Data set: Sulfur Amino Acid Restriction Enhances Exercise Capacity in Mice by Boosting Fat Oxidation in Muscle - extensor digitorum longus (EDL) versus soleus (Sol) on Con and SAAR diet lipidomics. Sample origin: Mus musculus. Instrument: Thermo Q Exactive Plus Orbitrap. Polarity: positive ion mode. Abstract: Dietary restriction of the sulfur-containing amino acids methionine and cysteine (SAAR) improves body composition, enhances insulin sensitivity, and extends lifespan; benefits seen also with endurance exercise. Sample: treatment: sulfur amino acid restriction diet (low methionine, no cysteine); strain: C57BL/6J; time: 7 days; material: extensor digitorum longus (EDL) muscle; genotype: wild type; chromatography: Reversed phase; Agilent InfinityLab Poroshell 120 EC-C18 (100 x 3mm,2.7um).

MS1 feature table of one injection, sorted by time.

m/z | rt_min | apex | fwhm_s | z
758.384 | 17.22 | 8.3e5 | 13 | 1
547.346 | 17.22 | 4.0e5 | 8 | -
723.734 | 17.22 | 3.8e5 | 10 | 1
747.470 | 17.22 | 3.6e5 | 8 | 1
728.584 | 17.22 | 3.1e5 | 10 | 1
618.619 | 17.25 | 1.9e6 | 8 | 1
795.629 | 17.25 | 4.1e5 | 10 | 1
658.612 | 17.25 | 3.7e5 | 8 | -
778.801 | 17.25 | 3.3e5 | 10 | 1
860.733 | 17.25 | 3.2e5 | 20 | 1
628.588 | 17.25 | 2.8e5 | 11 | -
995.913 | 17.25 | 2.7e5 | 11 | 1
907.700 | 17.27 | 3.7e5 | 14 | 1
985.827 | 17.27 | 3.6e5 | 18 | -
666.568 | 17.27 | 3.2e5 | 18 | 1
708.614 | 17.29 | 3.9e5 | 10 | 1
269.226 | 17.29 | 2.7e5 | 22 | -
300.232 | 17.29 | 2.7e5 | 7 | -
840.730 | 17.29 | 2.6e5 | 8 | -
672.594 | 17.29 | 2.5e5 | 13 | -
536.577 | 17.32 | 2.0e6 | 8 | 1
750.661 | 17.32 | 9.9e5 | 13 | 1
736.646 | 17.32 | 7.5e5 | 22 | -
922.772 | 17.32 | 6.7e5 | 21 | 1
623.682 | 17.32 | 5.4e5 | 8 | 1
894.693 | 17.32 | 3.8e5 | 11 | 1
818.833 | 17.32 | 2.9e5 | 11 | 1
888.912 | 17.32 | 2.5e5 | 22 | 1
924.721 | 17.34 | 1.5e6 | 10 | 1
837.616 | 17.34 | 1.3e6 | 8 | 1
762.661 | 17.34 | 1.0e6 | 15 | 1
938.737 | 17.34 | 9.2e5 | 10 | 1
954.731 | 17.34 | 6.3e5 | 7 | 1
910.706 | 17.34 | 6.0e5 | 8 | 1
854.643 | 17.34 | 4.8e5 | 7 | 1
571.355 | 17.34 | 3.5e5 | 7 | -
494.530 | 17.34 | 2.5e5 | 6 | -
551.540 | 17.34 | 2.5e5 | 21 | -
984.824 | 17.36 | 5.5e5 | 17 | -
898.727 | 17.36 | 4.0e5 | 20 | 1
852.730 | 17.39 | 1.4e6 | 15 | 1
692.583 | 17.39 | 1.2e6 | 13 | 1
851.616 | 17.39 | 3.0e5 | 10 | -
830.664 | 17.41 | 9.5e5 | 11 | 1
948.787 | 17.41 | 7.0e5 | 21 | 1
668.583 | 17.41 | 4.8e5 | 11 | 1
565.603 | 17.41 | 4.8e5 | 8 | -
612.630 | 17.41 | 2.4e5 | 46 | -
574.462 | 17.43 | 9.6e5 | 27 | 1
776.677 | 17.43 | 8.5e5 | 10 | 1
490.462 | 17.43 | 6.2e5 | 10 | -
788.677 | 17.43 | 6.0e5 | 10 | 1
886.750 | 17.43 | 5.3e5 | 17 | -
638.645 | 17.43 | 3.6e5 | 13 | -
598.541 | 17.43 | 3.2e5 | 10 | -
568.567 | 17.43 | 3.1e5 | 24 | -
890.746 | 17.43 | 3.0e5 | 15 | 1
734.631 | 17.43 | 2.9e5 | 7 | -
656.542 | 17.43 | 2.8e5 | 29 | -
935.811 | 17.43 | 2.5e5 | 15 | -
956.792 | 17.46 | 4.1e5 | 13 | 1
748.791 | 17.48 | 7.0e5 | 10 | 1
883.700 | 17.48 | 4.6e5 | 11 | 1
933.716 | 17.48 | 3.6e5 | 14 | 1
818.869 | 17.48 | 2.8e5 | 13 | 1
960.823 | 17.50 | 9.9e5 | 15 | 1
836.735 | 17.50 | 4.7e5 | 27 | 1
501.431 | 17.50 | 4.4e5 | 7 | -
670.542 | 17.50 | 4.1e5 | 10 | 1
860.678 | 17.50 | 4.1e5 | 21 | 1
751.766 | 17.50 | 3.8e5 | 7 | -
677.572 | 17.50 | 3.5e5 | 7 | -
948.823 | 17.50 | 2.8e5 | 10 | 1
795.629 | 17.50 | 2.4e5 | 7 | -
590.494 | 17.53 | 1.5e6 | 27 | 1
313.274 | 17.53 | 8.2e5 | 11 | -
737.750 | 17.53 | 7.5e5 | 8 | -
672.628 | 17.53 | 4.3e5 | 10 | 1
583.566 | 17.53 | 3.8e5 | 10 | -
723.733 | 17.53 | 3.5e5 | 10 | -
767.444 | 17.53 | 2.9e5 | 14 | -
556.531 | 17.53 | 2.6e5 | 8 | -
694.599 | 17.55 | 9.5e5 | 13 | 1
749.750 | 17.55 | 3.4e5 | 7 | -
808.582 | 17.55 | 2.4e5 | 13 | -
623.369 | 17.57 | 1.8e6 | 10 | 1
732.614 | 17.57 | 1.3e6 | 11 | 1
682.430 | 17.57 | 7.7e5 | 10 | 1
738.505 | 17.57 | 6.3e5 | 8 | 1
886.727 | 17.57 | 5.0e5 | 10 | 1
768.516 | 17.57 | 5.0e5 | 8 | 1
343.055 | 17.57 | 3.8e5 | 8 | -
701.414 | 17.57 | 2.9e5 | 8 | -
511.244 | 17.57 | 2.9e5 | 8 | -
737.484 | 17.57 | 2.6e5 | 8 | -
858.718 | 17.57 | 2.6e5 | 18 | -
455.181 | 17.57 | 2.4e5 | 6 | -
647.559 | 17.60 | 5.6e5 | 8 | 1
341.305 | 17.60 | 5.3e5 | 13 | -
712.645 | 17.60 | 3.7e5 | 7 | -
849.675 | 17.60 | 3.1e5 | 31 | -
684.557 | 17.60 | 2.6e5 | 15 | -
916.761 | 17.60 | 2.4e5 | 15 | -
463.449 | 17.60 | 2.4e5 | 8 | -
986.839 | 17.62 | 1.3e6 | 15 | 1
824.656 | 17.62 | 9.6e5 | 11 | 1
580.603 | 17.62 | 6.8e5 | 18 | 1
563.577 | 17.62 | 6.4e5 | 21 | 1
726.661 | 17.62 | 5.6e5 | 11 | 1
912.766 | 17.62 | 5.0e5 | 20 | 1
974.839 | 17.62 | 4.0e5 | 15 | 1
648.608 | 17.62 | 3.7e5 | 8 | -
321.315 | 17.62 | 2.5e5 | 203 | -
588.478 | 17.64 | 1.9e6 | 31 | 1
862.751 | 17.64 | 8.8e5 | 25 | -
791.500 | 17.64 | 5.0e5 | 10 | -
909.716 | 17.67 | 1.1e6 | 13 | 1
720.614 | 17.67 | 6.3e5 | 11 | 1
670.557 | 17.67 | 3.2e5 | 31 | 1
869.724 | 17.67 | 2.9e5 | 15 | 1
257.226 | 17.67 | 2.8e5 | 42 | -
494.530 | 17.67 | 2.7e5 | 7 | -
838.750 | 17.69 | 8.1e5 | 20 | 1
710.630 | 17.69 | 4.5e5 | 8 | 1
952.761 | 17.69 | 4.0e5 | 21 | 1
571.451 | 17.69 | 2.4e5 | 13 | -
752.677 | 17.71 | 1.6e6 | 10 | 1
738.662 | 17.71 | 1.0e6 | 13 | 1
766.694 | 17.71 | 6.6e5 | 10 | 1
854.747 | 17.71 | 6.5e5 | 13 | 1
577.592 | 17.71 | 6.0e5 | 27 | 1
570.444 | 17.71 | 3.7e5 | 7 | -
652.661 | 17.71 | 3.7e5 | 11 | -
591.397 | 17.71 | 3.5e5 | 8 | -
764.677 | 17.73 | 1.3e6 | 14 | 1
888.766 | 17.76 | 1.2e6 | 21 | 1
958.808 | 17.76 | 1.0e6 | 11 | 1
892.761 | 17.76 | 4.1e5 | 14 | 1
884.735 | 17.76 | 3.9e5 | 15 | 1
820.849 | 17.76 | 3.0e5 | 10 | -
834.718 | 17.76 | 3.0e5 | 28 | 1
895.740 | 17.76 | 2.5e5 | 13 | 1
468.383 | 17.76 | 2.4e5 | 6 | -
529.462 | 17.78 | 1.6e6 | 8 | 1
935.732 | 17.78 | 1.3e6 | 13 | 1
800.655 | 17.78 | 6.0e5 | 8 | 1
772.624 | 17.78 | 4.9e5 | 8 | 1
792.606 | 17.78 | 2.8e5 | 36 | -
793.611 | 17.78 | 2.6e5 | 35 | -
863.538 | 17.81 | 1.5e6 | 13 | 1
778.693 | 17.81 | 1.0e6 | 11 | 1
826.671 | 17.81 | 7.2e5 | 8 | 1
790.690 | 17.81 | 7.2e5 | 13 | 1
786.415 | 17.81 | 6.9e5 | 11 | 1
664.661 | 17.81 | 6.5e5 | 10 | -
594.619 | 17.81 | 6.2e5 | 28 | 1
749.548 | 17.81 | 5.9e5 | 8 | -
792.709 | 17.81 | 4.4e5 | 11 | 1
784.458 | 17.81 | 4.3e5 | 13 | -
736.646 | 17.81 | 4.1e5 | 8 | -
699.596 | 17.81 | 3.8e5 | 13 | -
864.766 | 17.83 | 1.3e6 | 22 | 1
930.959 | 17.83 | 2.4e5 | 11 | -
860.880 | 17.83 | 2.4e5 | 11 | -
786.653 | 17.85 | 8.9e5 | 10 | 1
699.548 | 17.85 | 5.1e5 | 10 | 1
918.777 | 17.85 | 4.6e5 | 15 | 1
670.599 | 17.85 | 3.2e5 | 10 | -
572.525 | 17.85 | 3.1e5 | 17 | -
885.716 | 17.85 | 3.0e5 | 15 | -
914.782 | 17.88 | 1.0e6 | 18 | 1
900.743 | 17.88 | 7.6e5 | 11 | 1
800.670 | 17.88 | 6.3e5 | 8 | 1
819.626 | 17.88 | 3.8e5 | 8 | 1
423.456 | 17.88 | 2.9e5 | 21 | -
828.651 | 17.88 | 2.6e5 | 8 | -
273.258 | 17.88 | 2.5e5 | 25 | -
910.750 | 17.90 | 4.7e5 | 14 | 1
962.839 | 17.92 | 5.9e5 | 17 | 1
804.706 | 17.92 | 2.9e5 | 11 | -
602.494 | 17.95 | 2.2e6 | 18 | 1
696.614 | 17.95 | 7.4e5 | 10 | 1
314.248 | 17.95 | 4.5e5 | 15 | -
522.561 | 17.95 | 3.8e5 | 10 | -
628.588 | 17.95 | 2.9e5 | 6 | -
816.708 | 17.95 | 2.9e5 | 8 | -
684.573 | 17.95 | 2.8e5 | 18 | -
271.242 | 17.97 | 1.7e6 | 36 | 1
890.782 | 17.97 | 1.4e6 | 25 | 1
988.855 | 17.97 | 9.9e5 | 14 | 1
911.732 | 17.97 | 9.7e5 | 13 | 1
732.617 | 17.97 | 6.4e5 | 13 | 1
300.232 | 17.97 | 5.8e5 | 17 | -
255.211 | 17.97 | 3.8e5 | 20 | -
956.792 | 17.97 | 3.7e5 | 24 | 1
976.855 | 17.97 | 2.9e5 | 13 | 1
584.504 | 17.97 | 2.9e5 | 7 | -
601.482 | 17.97 | 2.6e5 | 15 | -
860.733 | 17.99 | 6.3e5 | 20 | 1
954.777 | 17.99 | 4.5e5 | 38 | 1
798.640 | 17.99 | 3.8e5 | 10 | 1
437.472 | 17.99 | 3.0e5 | 18 | -
666.676 | 17.99 | 2.6e5 | 13 | 1
626.588 | 17.99 | 2.5e5 | 15 | -
626.572 | 18.02 | 8.1e5 | 10 | 1
790.837 | 18.02 | 5.4e5 | 10 | 1
962.680 | 18.02 | 4.5e5 | 8 | 1
512.504 | 18.02 | 4.0e5 | 11 | 1
892.907 | 18.02 | 4.0e5 | 20 | 1
746.630 | 18.02 | 2.5e5 | 11 | -
527.483 | 18.04 | 8.2e5 | 11 | 1
976.695 | 18.04 | 2.5e5 | 7 | -
837.737 | 18.04 | 2.4e5 | 21 | -
937.747 | 18.06 | 1.1e6 | 14 | 1
760.646 | 18.06 | 9.3e5 | 13 | 1
722.630 | 18.06 | 7.7e5 | 11 | 1
613.448 | 18.06 | 5.0e5 | 21 | -
570.546 | 18.06 | 4.7e5 | 10 | 1
705.603 | 18.06 | 4.3e5 | 8 | 1
553.520 | 18.06 | 3.9e5 | 7 | -
678.677 | 18.06 | 3.4e5 | 10 | 1
869.723 | 18.06 | 2.6e5 | 17 | -
340.348 | 18.06 | 2.5e5 | 206 | -
583.426 | 18.09 | 9.7e5 | 10 | 1
960.823 | 18.09 | 8.8e5 | 14 | 1
969.835 | 18.09 | 3.1e5 | 14 | -
795.475 | 18.09 | 2.5e5 | 13 | -
886.750 | 18.11 | 1.1e6 | 17 | 1
584.562 | 18.11 | 4.9e5 | 10 | 1
918.922 | 18.11 | 4.5e5 | 62 | 1
529.462 | 18.11 | 4.4e5 | 8 | 1
842.666 | 18.11 | 4.0e5 | 8 | 1
754.693 | 18.11 | 3.1e5 | 10 | 1
840.765 | 18.11 | 3.0e5 | 10 | -
882.777 | 18.13 | 1.1e6 | 11 | 1
637.614 | 18.13 | 3.2e5 | 7 | -
968.829 | 18.13 | 2.8e5 | 13 | -
920.793 | 18.13 | 2.7e5 | 18 | 1
866.782 | 18.16 | 1.1e6 | 11 | 1
916.797 | 18.16 | 1.1e6 | 21 | 1
608.634 | 18.16 | 8.1e5 | 18 | 1
591.608 | 18.16 | 5.7e5 | 21 | 1
958.808 | 18.16 | 5.6e5 | 13 | -
748.645 | 18.16 | 3.2e5 | 13 | -
738.662 | 18.16 | 2.9e5 | 6 | -
480.384 | 18.16 | 2.6e5 | 6 | -
780.708 | 18.18 | 8.2e5 | 10 | 1
766.692 | 18.18 | 6.4e5 | 11 | 1
794.724 | 18.18 | 3.9e5 | 11 | 1
819.531 | 18.18 | 2.5e5 | 10 | -
909.795 | 18.20 | 1.3e6 | 14 | 1
912.766 | 18.20 | 1.0e6 | 15 | 1
678.712 | 18.20 | 7.8e5 | 36 | 1
788.750 | 18.20 | 4.3e5 | 136 | -
888.708 | 18.20 | 4.1e5 | 11 | 1
680.692 | 18.20 | 3.0e5 | 14 | -
892.797 | 18.22 | 1.0e6 | 21 | 1
792.708 | 18.22 | 8.1e5 | 13 | 1
780.756 | 18.22 | 7.8e5 | 161 | 1
702.649 | 18.22 | 5.4e5 | 17 | -
790.704 | 18.22 | 4.3e5 | 38 | 1
685.415 | 18.22 | 3.7e5 | 8 | -
816.720 | 18.22 | 3.6e5 | 24 | -
598.556 | 18.22 | 3.3e5 | 8 | -
944.828 | 18.22 | 3.1e5 | 28 | -
913.747 | 18.22 | 3.0e5 | 11 | -
513.305 | 18.22 | 2.4e5 | 48 | -
800.668 | 18.25 | 1.7e6 | 10 | 1
772.636 | 18.25 | 1.3e6 | 10 | 1
647.983 | 18.25 | 9.1e5 | 10 | 1
528.478 | 18.25 | 8.2e5 | 10 | 1
669.440 | 18.25 | 7.7e5 | 11 | 1
522.561 | 18.25 | 7.5e5 | 8 | 1
511.451 | 18.25 | 7.0e5 | 10 | 1
399.178 | 18.25 | 5.3e5 | 117 | -
763.561 | 18.25 | 4.9e5 | 10 | -
465.377 | 18.25 | 4.4e5 | 175 | -
798.652 | 18.25 | 4.2e5 | 7 | -
584.540 | 18.25 | 3.3e5 | 7 | -
610.555 | 18.25 | 3.0e5 | 10 | -
739.749 | 18.25 | 2.8e5 | 127 | -
757.702 | 18.25 | 2.6e5 | 71 | -
605.501 | 18.25 | 2.4e5 | 142 | -
816.663 | 18.25 | 2.4e5 | 7 | -
681.419 | 18.27 | 1.5e6 | 11 | 1
646.931 | 18.27 | 8.2e5 | 8 | 1
806.724 | 18.27 | 4.1e5 | 14 | 1
283.263 | 18.27 | 2.7e5 | 221 | -
381.167 | 18.27 | 2.6e5 | 150 | -
539.483 | 18.29 | 1.1e6 | 8 | 1
692.728 | 18.29 | 7.0e5 | 49 | 1
556.509 | 18.29 | 3.5e5 | 10 | -
973.005 | 18.29 | 3.1e5 | 6 | 1
708.512 | 18.29 | 2.8e5 | 15 | 1
774.661 | 18.29 | 2.7e5 | 18 | -
627.464 | 18.32 | 1.7e6 | 18 | -
525.467 | 18.32 | 1.6e6 | 10 | 1
622.650 | 18.32 | 7.8e5 | 22 | 1
605.624 | 18.32 | 6.3e5 | 18 | 1
542.493 | 18.32 | 4.1e5 | 11 | 1
863.753 | 18.34 | 5.3e5 | 25 | -
838.525 | 18.34 | 2.8e5 | 15 | -
935.811 | 18.36 | 1.3e6 | 17 | 1
828.700 | 18.36 | 7.6e5 | 8 | 1
891.570 | 18.36 | 7.6e5 | 15 | 1
815.687 | 18.36 | 6.2e5 | 8 | -
727.579 | 18.36 | 5.4e5 | 8 | 1
814.446 | 18.36 | 4.9e5 | 11 | 1
441.225 | 18.36 | 3.1e5 | 165 | -
816.755 | 18.36 | 2.7e5 | 133 | -
812.489 | 18.36 | 2.6e5 | 11 | -
939.762 | 18.36 | 2.6e5 | 14 | -
844.695 | 18.36 | 2.5e5 | 6 | -
628.467 | 18.39 | 7.6e5 | 15 | 1
918.813 | 18.39 | 6.6e5 | 28 | 1
556.530 | 18.39 | 6.5e5 | 8 | 1
724.645 | 18.39 | 3.4e5 | 15 | 1
832.739 | 18.39 | 3.2e5 | 13 | 1
871.739 | 18.39 | 2.3e5 | 8 | -
888.765 | 18.43 | 1.6e6 | 20 | 1
960.823 | 18.43 | 6.4e5 | 11 | -
844.738 | 18.43 | 3.4e5 | 15 | 1
255.211 | 18.43 | 3.3e5 | 7 | -
600.557 | 18.43 | 2.6e5 | 18 | -
402.208 | 18.43 | 2.4e5 | 52 | -
988.789 | 18.46 | 7.9e5 | 10 | 1
901.684 | 18.46 | 5.8e5 | 10 | 1
300.232 | 18.46 | 5.7e5 | 10 | -
974.773 | 18.46 | 4.5e5 | 7 | 1
314.248 | 18.46 | 4.4e5 | 11 | -
812.676 | 18.46 | 4.4e5 | 13 | 1
451.487 | 18.46 | 4.3e5 | 11 | -
892.724 | 18.46 | 3.1e5 | 14 | 1
641.304 | 18.48 | 8.1e5 | 219 | -
832.884 | 18.48 | 4.2e5 | 13 | 1
468.514 | 18.48 | 3.1e5 | 8 | -
970.843 | 18.48 | 2.9e5 | 36 | 1
914.781 | 18.50 | 1.4e6 | 20 | 1
750.661 | 18.50 | 6.4e5 | 14 | 1
870.755 | 18.50 | 5.0e5 | 10 | 1
833.605 | 18.50 | 3.6e5 | 7 | -
550.592 | 18.50 | 2.5e5 | 7 | -
712.645 | 18.53 | 1.3e6 | 13 | -
654.603 | 18.53 | 4.4e5 | 10 | -
902.759 | 18.53 | 3.5e5 | 8 | -
758.570 | 18.55 | 1.6e6 | 6 | -
782.572 | 18.55 | 1.5e6 | 6 | 1
760.586 | 18.55 | 1.2e6 | 6 | -
776.677 | 18.55 | 5.8e5 | 15 | 1
894.812 | 18.55 | 3.9e5 | 20 | 1
607.494 | 18.57 | 9.6e5 | 8 | 1
540.535 | 18.57 | 9.4e5 | 10 | 1
465.503 | 18.57 | 4.4e5 | 21 | -
788.752 | 18.57 | 3.9e5 | 13 | -
808.739 | 18.57 | 3.0e5 | 15 | -
838.749 | 18.57 | 2.9e5 | 17 | 1
641.479 | 18.60 | 2.2e6 | 20 | 1
636.666 | 18.60 | 7.8e5 | 31 | 1
598.577 | 18.60 | 7.5e5 | 10 | 1
581.550 | 18.60 | 6.0e5 | 8 | -
671.503 | 18.60 | 5.8e5 | 10 | 1
968.912 | 18.60 | 5.5e5 | 11 | 1
659.504 | 18.60 | 5.5e5 | 10 | 1
523.378 | 18.60 | 5.2e5 | 10 | -
811.913 | 18.60 | 4.9e5 | 10 | 1
918.741 | 18.60 | 4.5e5 | 17 | 1
555.514 | 18.60 | 4.0e5 | 11 | 1
734.811 | 18.60 | 3.4e5 | 28 | 1
910.728 | 18.60 | 3.1e5 | 14 | 1
327.304 | 18.60 | 2.9e5 | 7 | -
794.725 | 18.60 | 2.8e5 | 15 | -
575.410 | 18.60 | 2.8e5 | 7 | -
952.887 | 18.60 | 2.7e5 | 11 | -
951.884 | 18.60 | 2.7e5 | 8 | -
599.555 | 18.60 | 2.6e5 | 7 | -
477.446 | 18.60 | 2.3e5 | 6 | -
854.702 | 18.62 | 1.7e6 | 10 | 1
891.697 | 18.62 | 1.2e6 | 10 | 1
853.681 | 18.62 | 1.1e6 | 10 | 1
713.551 | 18.62 | 1.1e6 | 10 | 1
826.669 | 18.62 | 1.1e6 | 10 | 1
645.488 | 18.62 | 1.1e6 | 10 | 1
884.713 | 18.62 | 9.4e5 | 10 | 1
535.378 | 18.62 | 8.6e5 | 10 | 1
467.316 | 18.62 | 8.4e5 | 10 | 1
577.425 | 18.62 | 7.7e5 | 10 | 1
603.441 | 18.62 | 7.4e5 | 10 | 1
833.585 | 18.62 | 6.9e5 | 10 | 1
926.722 | 18.62 | 6.5e5 | 8 | 1
619.639 | 18.62 | 6.2e5 | 25 | 1
399.253 | 18.62 | 6.0e5 | 10 | 1
441.300 | 18.62 | 5.9e5 | 10 | -
591.441 | 18.62 | 5.9e5 | 7 | 1
828.686 | 18.62 | 5.9e5 | 8 | 1
455.316 | 18.62 | 5.7e5 | 10 | -
509.363 | 18.62 | 5.5e5 | 10 | 1
803.698 | 18.62 | 5.0e5 | 13 | -
777.616 | 18.62 | 4.3e5 | 7 | -
936.743 | 18.62 | 3.7e5 | 8 | 1
373.237 | 18.62 | 3.7e5 | 8 | -
